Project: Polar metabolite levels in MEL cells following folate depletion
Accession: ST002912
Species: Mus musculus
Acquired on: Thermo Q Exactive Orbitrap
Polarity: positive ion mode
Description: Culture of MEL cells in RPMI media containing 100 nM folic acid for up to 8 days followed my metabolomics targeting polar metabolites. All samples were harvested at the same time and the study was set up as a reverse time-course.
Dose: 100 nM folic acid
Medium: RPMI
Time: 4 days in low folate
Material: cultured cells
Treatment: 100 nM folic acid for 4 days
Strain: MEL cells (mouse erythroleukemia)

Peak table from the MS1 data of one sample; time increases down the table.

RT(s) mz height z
132 362.253 3.2e5 -
132 261.217 3.0e5 -
132 231.170 2.5e5 -
132 202.086 2.4e5 -
132 275.142 2.3e5 -
132 371.181 2.0e5 1
132 245.222 1.9e5 -
132 156.138 1.8e5 -
132 230.139 1.8e5 -
132 279.076 1.8e5 -
132 274.165 1.5e5 -
132 464.285 1.5e5 -
132 490.257 1.5e5 -
132 344.206 1.4e5 -
132 374.170 1.4e5 -
132 260.185 1.4e5 -
132 265.154 1.1e5 -
132 328.222 1.1e5 -
132 334.222 1.0e5 -
132 402.233 9.9e4 -
132 372.274 9.6e4 -
132 320.206 8.9e4 -
132 276.180 8.6e4 -
132 254.175 8.6e4 -
132 254.196 8.5e4 -
132 340.259 7.8e4 -
132 346.222 7.7e4 -
132 474.227 7.6e4 -
132 361.244 2.9e5 -
132 488.242 1.6e5 -
132 316.186 1.4e5 -
133 128.107 4.8e5 -
133 193.108 2.0e5 -
133 125.082 1.6e5 -
133 430.389 1.4e5 -
133 166.097 1.3e5 -
133 262.165 1.2e5 -
133 264.180 1.0e5 -
133 265.097 9.1e4 -
134 308.206 1.4e5 -
